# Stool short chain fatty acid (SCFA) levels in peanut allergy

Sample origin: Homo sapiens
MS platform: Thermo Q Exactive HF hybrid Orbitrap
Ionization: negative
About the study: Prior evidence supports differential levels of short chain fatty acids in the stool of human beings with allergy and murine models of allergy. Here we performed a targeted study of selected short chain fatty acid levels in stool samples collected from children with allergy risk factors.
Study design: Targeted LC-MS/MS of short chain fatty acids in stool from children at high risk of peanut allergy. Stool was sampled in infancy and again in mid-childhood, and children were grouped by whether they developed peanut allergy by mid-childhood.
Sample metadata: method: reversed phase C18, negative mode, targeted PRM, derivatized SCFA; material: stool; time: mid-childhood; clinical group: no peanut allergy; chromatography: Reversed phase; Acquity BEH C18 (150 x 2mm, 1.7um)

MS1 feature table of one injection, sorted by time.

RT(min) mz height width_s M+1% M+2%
7.80 320.127 2.2e4 3 - -
7.82 322.116 1.9e4 2 - -
7.82 206.972 2.8e4 29 - -
7.83 175.098 2.9e4 2 - -
7.83 197.923 2.2e4 6 - -
7.83 179.936 1.9e4 2 - -
7.83 199.083 1.9e4 2 - -
7.84 209.833 1.6e4 3 - -
7.84 187.039 2.6e4 5 - -
7.85 230.079 2.4e4 3 - -
7.86 371.901 2.3e4 4 - -
7.86 198.936 2.1e4 1 - -
7.86 236.926 2.1e4 4 - -
7.86 254.069 3.0e4 22 - -
7.86 177.066 2.7e4 3 - -
7.86 175.051 2.7e4 3 - -
7.86 281.080 2.6e4 3 - -
7.86 266.079 2.4e4 2 - -
7.86 188.067 2.3e4 5 - -
7.87 188.932 1.8e4 3 - -
7.88 225.795 2.1e4 7 - -
7.88 238.932 2.5e4 6 - -
7.88 235.944 1.8e4 2 - -
7.89 304.116 3.7e4 3 - -
7.89 336.122 3.4e4 10 - -
7.89 310.116 3.2e4 5 - -
7.89 290.101 3.1e4 6 - -
7.89 326.101 3.1e4 11 - -
7.89 327.121 2.9e4 9 - -
7.89 199.083 2.9e4 3 - -
7.89 299.101 2.8e4 2 - -
7.89 255.110 2.8e4 4 - -
7.89 281.079 2.7e4 2 - -
7.89 156.031 2.6e4 2 - -
7.89 174.049 2.4e4 4 - -
7.89 215.034 2.3e4 3 - -
7.89 309.111 3.6e4 3 - -
7.89 159.056 3.0e4 2 - -
7.89 277.094 3.0e4 6 - -
7.89 269.090 3.0e4 30 - -
7.89 187.099 2.9e4 4 - -
7.89 357.143 2.8e4 4 - -
7.89 282.100 2.8e4 4 - -
7.89 216.078 2.8e4 10 - -
7.89 225.055 2.5e4 5 - -
7.91 254.090 3.9e4 24 - -
7.91 369.143 2.7e4 13 - -
7.92 251.115 3.2e4 4 - -
7.92 333.132 2.8e4 4 - -
7.92 336.133 2.8e4 3 - -
7.92 279.121 2.5e4 4 - -
7.92 199.039 2.5e4 9 - -
7.92 320.127 2.4e4 7 - -
7.92 311.101 2.4e4 4 - -
7.92 308.100 2.2e4 3 - -
7.92 310.142 2.1e4 4 - -
7.92 231.063 3.1e4 1 - -
7.92 291.007 2.9e4 39 - -
7.92 236.094 2.4e4 3 - -
7.92 322.117 2.4e4 6 - -
7.92 273.074 2.3e4 3 - -
7.93 186.044 2.3e4 8 - -
7.95 265.926 4.1e4 5 - -
7.95 170.943 2.4e4 10 - -
7.96 156.031 3.2e4 2 - -
7.96 272.127 3.0e4 3 - -
7.96 230.078 3.0e4 2 - -
7.96 309.111 2.6e4 4 - -
7.96 305.127 2.6e4 4 - -
7.96 185.067 2.5e4 4 - -
7.96 233.115 2.4e4 13 - -
7.96 180.957 2.2e4 2 - -
7.96 302.182 2.9e4 5 - -
7.96 187.039 2.6e4 4 - -
7.96 236.094 2.4e4 3 - -
7.96 281.080 2.1e4 2 - -
7.97 284.071 2.7e4 3 - -
7.97 171.102 2.7e4 14 - -
7.97 245.068 3.8e4 11 - -
7.97 174.050 2.4e4 2 - -
7.98 174.030 3.7e4 11 - -
7.98 291.085 2.6e4 1 - -
7.98 189.061 2.5e4 3 - -
7.98 236.929 3.9e4 10 - -
7.98 205.109 3.0e4 30 - -
7.98 234.088 2.4e4 2 - -
7.98 251.090 2.4e4 3 - -
7.98 170.035 2.2e4 2 - -
7.99 299.919 2.4e4 12 - -
7.99 171.040 2.7e4 2 - -
8.00 205.092 2.3e4 2 - -
8.00 199.083 3.6e4 5 - -
8.00 215.076 3.3e4 1 - -
8.00 182.988 2.5e4 3 - -
8.01 378.144 2.1e4 6 - -
8.01 240.911 1.9e4 4 - -
8.01 250.102 2.9e4 4 - -
8.01 238.932 2.4e4 9 - -
8.01 206.972 2.3e4 10 - -
8.03 233.087 3.1e4 13 - -
8.03 255.110 3.0e4 9 - -
8.03 327.121 2.9e4 2 - -
8.03 191.076 2.8e4 10 - -
8.04 191.946 1.8e4 4 - -
8.04 163.025 4.0e4 19 - -
8.04 300.110 3.1e4 8 - -
8.04 310.142 3.1e4 3 - -
8.04 227.057 3.1e4 10 - -
8.04 311.101 2.9e4 6 - -
8.04 177.066 2.9e4 4 - -
8.04 199.083 2.7e4 3 - -
8.04 156.031 2.6e4 3 - -
8.04 317.137 2.5e4 2 - -
8.04 348.133 2.4e4 8 - -
8.04 323.101 2.2e4 2 - -
8.05 152.925 2.3e4 8 - -
8.05 278.126 4.2e4 7 - -
8.05 170.072 3.9e4 14 - -
8.05 331.116 3.7e4 16 - -
8.05 175.051 3.7e4 2 - -
8.05 333.132 3.7e4 6 - -
8.05 292.096 3.6e4 13 - -
8.05 291.111 3.6e4 9 - -
8.05 241.073 3.6e4 5 - -
8.05 277.095 3.5e4 12 - -
8.05 272.127 3.5e4 8 - -
8.05 269.090 3.4e4 4 - -
8.05 310.116 3.4e4 3 - -
8.05 333.122 3.3e4 19 - -
8.05 200.083 3.3e4 3 - -
8.05 367.127 3.3e4 6 - -
8.05 171.040 3.2e4 2 - -
8.05 180.052 3.2e4 32 - -
8.05 321.132 3.2e4 5 - -
8.05 305.127 3.0e4 4 - -
8.05 290.116 2.9e4 3 - -
8.05 231.063 2.8e4 4 - -
8.05 344.111 2.7e4 4 - -
8.05 302.137 2.7e4 3 - -
8.05 281.089 2.7e4 2 - -
8.05 175.098 2.7e4 16 - -
8.05 279.085 2.6e4 3 - -
8.06 311.138 3.2e4 16 - -
8.06 241.121 3.0e4 25 - -
8.06 298.142 2.8e4 5 - -
8.06 284.115 2.8e4 5 - -
8.06 320.127 2.7e4 6 - -
8.07 180.957 2.1e4 7 - -
8.07 201.113 3.7e4 10 - -
8.07 230.078 2.3e4 2 - -
8.08 227.894 3.1e4 7 - -
8.08 276.992 2.2e4 3 - -
8.09 197.923 2.6e4 4 - -
8.09 259.084 3.3e4 10 - -
8.09 251.090 3.0e4 3 - -
8.09 199.083 2.9e4 2 - -
8.10 236.929 3.5e4 3 - -
8.10 240.074 2.5e4 2 - -
8.10 266.080 2.5e4 2 - -
8.11 174.025 2.4e4 2 - -
8.12 171.040 2.5e4 2 - -
8.12 178.050 2.4e4 5 - -
8.13 205.109 3.3e4 7 - -
8.13 305.127 2.2e4 3 - -
8.14 236.115 4.5e4 20 - -
8.14 269.090 4.5e4 5 - -
8.14 293.101 4.4e4 7 - -
8.14 338.137 4.3e4 12 - -
8.14 322.106 4.2e4 16 - -
8.14 294.121 3.9e4 21 - -
8.14 255.110 3.8e4 3 - -
8.14 182.093 3.7e4 13 - -
8.14 291.085 3.6e4 3 - -
8.14 254.069 3.6e4 16 - -
8.14 284.115 3.5e4 4 - -
8.14 159.056 3.5e4 9 - -
8.14 365.148 3.4e4 5 - -
8.14 261.074 3.3e4 15 - -
8.14 333.132 3.2e4 3 - -
8.14 225.055 3.2e4 3 - -
8.14 161.056 3.2e4 40 - -
8.14 215.077 3.0e4 10 - -
8.14 209.058 3.0e4 4 - -
8.14 341.148 2.9e4 2 - -
8.14 230.078 2.9e4 3 - -
8.14 266.105 2.9e4 4 - -
8.14 177.066 2.8e4 3 - -
8.14 332.111 2.7e4 2 - -
8.14 191.076 2.6e4 1 - -
8.16 227.894 3.1e4 2 - -
8.17 369.143 2.9e4 5 - -
8.18 268.106 4.5e4 17 - -
8.18 309.111 4.3e4 12 - -
8.18 199.039 4.1e4 11 - -
8.18 156.077 4.0e4 7 - -
8.18 185.068 4.0e4 4 - -
8.18 187.098 3.7e4 6 - -
8.18 318.132 3.6e4 28 - -
8.18 266.080 3.5e4 3 - -
8.18 341.112 3.4e4 3 - -
8.18 343.127 3.2e4 21 - -
8.18 320.127 3.2e4 6 - -
8.18 296.100 3.1e4 5 - -
8.18 290.101 3.0e4 4 - -
8.18 187.039 2.7e4 2 - -
8.18 228.125 3.3e4 4 - -
8.19 336.133 3.8e4 17 - -
8.19 198.041 3.1e4 18 - -
8.19 322.117 3.0e4 11 - -
8.20 251.115 3.8e4 15 - -
8.20 310.124 3.5e4 4 - -
8.20 332.027 2.9e4 3 - -
8.21 202.082 3.3e4 5 - -
8.21 308.998 3.1e4 3 - -
8.21 240.074 2.9e4 3 - -
8.21 175.051 2.9e4 5 - -
8.21 236.929 3.8e4 8 - -
8.21 316.948 3.3e4 18 - -
8.21 241.102 2.8e4 4 - -
8.22 310.116 3.5e4 3 - -
8.22 263.105 3.2e4 26 - -
8.22 199.098 2.6e4 1 - -
8.22 438.017 4.9e4 6 - -
8.22 325.032 4.0e4 5 - -
8.22 257.133 3.8e4 3 - -
8.22 291.007 2.8e4 4 - -
8.23 205.966 4.9e4 23 - -
8.23 205.937 4.7e4 3 - -
8.24 226.050 4.1e4 3 - -
8.24 217.050 3.3e4 3 - -
8.24 296.144 3.2e4 4 - -
8.24 205.109 4.7e4 6 - -
8.24 317.137 4.7e4 3 - -
8.24 355.127 4.5e4 3 - -
8.24 236.115 4.4e4 3 - -
8.24 320.127 4.3e4 3 - -
8.24 150.030 4.1e4 10 - -
8.24 154.040 4.0e4 11 - -
8.24 172.072 3.7e4 25 - -
8.24 363.133 3.7e4 7 - -
8.24 278.126 3.7e4 4 - -
8.24 261.074 3.6e4 8 - -
8.24 322.117 3.6e4 4 - -
8.24 344.112 3.5e4 4 - -
8.24 177.066 3.0e4 4 - -
8.25 317.100 4.8e4 6 - -
8.25 167.065 4.5e4 16 - -
8.25 199.083 4.0e4 9 - -
8.25 358.127 3.9e4 4 - -
8.25 171.040 3.7e4 3 - -
8.25 333.132 3.7e4 5 - -
8.25 281.079 3.3e4 10 - -
8.25 276.074 3.2e4 4 - -
8.25 298.142 2.6e4 2 - -
8.27 227.057 3.6e4 3 - -
8.28 228.052 4.2e4 11 - -
8.28 367.127 3.4e4 10 - -
8.28 163.025 3.3e4 3 - -
8.28 300.110 3.2e4 10 - -
8.28 156.077 3.0e4 4 - -
8.28 218.057 2.9e4 3 - -
8.28 272.127 4.6e4 4 - -
8.28 241.121 4.2e4 8 - -
8.28 221.079 3.9e4 26 - -
8.28 215.076 3.7e4 1 - -
8.28 189.061 3.3e4 2 - -
8.28 366.143 3.2e4 2 - -
8.29 202.081 2.7e4 2 - -
8.30 339.088 4.4e4 4 - -
8.31 150.030 4.8e4 16 - -
8.31 241.050 4.5e4 33 - -
8.31 182.093 3.4e4 3 - -
8.31 241.102 3.2e4 3 - -
8.31 233.087 4.5e4 28 - -
8.31 213.054 3.6e4 6 - -
8.32 254.068 4.9e4 19 - -
8.32 333.132 4.8e4 3 - -
8.32 293.116 4.6e4 13 - -
8.32 167.035 4.4e4 13 - -
8.32 365.148 4.3e4 10 - -
8.32 336.122 4.2e4 19 - -
8.32 199.082 4.2e4 7 - -
8.32 170.035 4.1e4 7 - -
8.32 153.049 3.8e4 30 - -
8.32 302.137 3.4e4 2 - -
8.32 159.055 3.4e4 4 - -
8.32 344.111 3.3e4 2 - -
8.32 333.122 3.3e4 5 - -
8.32 348.133 3.1e4 5 - -
8.32 259.131 3.1e4 2 - -
8.32 236.929 3.7e4 6 - -
8.32 151.025 2.5e4 5 - -
8.33 323.084 4.6e4 4 - -
8.33 178.948 4.2e4 3 - -
8.33 195.977 3.6e4 8 - -
8.33 310.124 3.3e4 3 - -
8.33 278.126 3.2e4 1 - -
8.33 438.017 4.7e4 4 - -
8.33 327.033 4.4e4 4 - -
8.33 227.107 3.9e4 4 - -
8.34 223.798 3.9e4 2 - -
8.34 257.133 3.0e4 3 - -
8.34 448.203 2.6e4 2 - -
8.35 210.115 4.9e4 4 - -
8.35 232.914 3.5e4 2 - -
8.37 263.105 4.0e4 4 - -
8.37 266.105 3.9e4 10 - -
8.37 185.067 3.7e4 5 - -
8.37 341.112 3.6e4 7 - -
8.38 350.148 3.9e4 3 - -
8.38 326.101 3.9e4 7 - -
8.38 225.054 3.2e4 7 - -
8.38 170.035 4.7e4 6 - -
8.38 251.069 3.9e4 7 - -
8.38 311.101 3.8e4 5 - -
8.38 298.142 3.5e4 2 - -
8.38 199.039 3.5e4 17 - -
8.38 175.051 3.4e4 4 - -
8.39 233.984 4.6e4 41 - -
8.39 205.109 3.7e4 4 - -
8.39 305.137 4.7e4 16 - -
8.39 261.074 4.6e4 18 - -
8.39 188.067 4.6e4 7 - -
8.39 343.127 4.5e4 29 - -
8.39 358.127 4.5e4 19 - -
8.39 281.079 4.5e4 8 - -
8.39 212.983 4.4e4 12 - -
8.39 231.063 4.1e4 3 - -
8.39 323.101 3.8e4 4 - -
8.39 357.143 3.5e4 10 - -
8.39 265.121 3.4e4 12 - -
8.39 295.131 3.4e4 3 - -
8.39 156.077 3.3e4 4 - -
8.39 185.068 3.3e4 3 - -
8.39 308.090 3.3e4 2 - -
8.39 321.132 3.1e4 5 - -
8.40 163.025 4.2e4 6 - -
8.40 211.039 4.1e4 56 - -
8.41 213.063 4.5e4 24 - -
8.41 177.066 3.9e4 4 - -
8.41 279.121 3.7e4 6 - -
8.41 182.093 3.7e4 3 - -
8.41 352.128 3.6e4 7 - -
8.41 344.111 3.5e4 4 - -
8.41 334.127 3.3e4 2 - -
8.41 360.143 3.1e4 4 - -
8.42 277.094 4.1e4 7 - -
8.42 345.132 3.9e4 4 - -
8.42 180.088 3.5e4 8 - -
8.42 378.143 3.4e4 5 - -
8.42 302.137 3.4e4 5 - -
8.42 178.948 3.2e4 7 - -
8.42 199.083 3.8e4 5 - -
8.42 186.044 3.4e4 7 - -
8.42 174.025 2.9e4 2 - -
8.43 173.925 4.2e4 13 - -
8.44 236.929 3.5e4 5 - -
8.45 205.936 3.1e4 2 - -
8.45 214.833 2.9e4 3 - -
8.46 178.977 3.2e4 7 - -
8.46 212.834 2.7e4 2 - -
8.46 325.094 3.7e4 4 - -
8.47 275.919 3.3e4 2 - -
8.47 205.839 2.8e4 2 - -
8.47 213.054 2.4e4 2 - -
8.48 258.916 4.2e4 5 - -
8.48 174.030 4.5e4 1 - -
8.48 227.057 3.6e4 14 - -
8.48 357.143 3.2e4 2 - -
8.48 325.184 2.7e4 2 - -
8.49 205.092 3.1e4 3 - -
8.49 194.924 4.7e4 5 - -
8.49 281.950 4.4e4 7 - -
8.50 191.019 3.2e4 3 - -
8.51 174.030 4.8e4 2 - -
8.51 180.088 3.3e4 2 - -
8.52 293.116 4.4e4 6 - -
8.52 174.049 4.0e4 29 - -
8.52 295.131 3.9e4 5 - -
8.52 151.025 3.6e4 14 - -
8.52 233.115 3.6e4 12 - -
8.52 322.142 3.5e4 6 - -
8.52 189.060 3.5e4 5 - -
8.52 202.082 3.2e4 5 - -
8.53 282.100 4.8e4 6 - -
8.53 329.137 4.3e4 17 - -
8.53 344.148 4.2e4 5 - -
8.53 310.116 3.9e4 3 - -
8.53 308.100 3.7e4 5 - -
8.53 352.128 3.6e4 5 - -
8.53 321.132 3.6e4 3 - -
8.53 249.063 3.5e4 5 - -
8.53 350.148 3.5e4 7 - -
8.53 188.067 3.3e4 4 - -
8.53 356.148 3.0e4 4 - -
8.53 185.066 2.8e4 7 - -
8.55 341.112 3.5e4 5 - -
8.55 363.133 3.5e4 7 - -
8.55 240.074 2.9e4 4 - -
8.56 221.079 4.7e4 18 - -
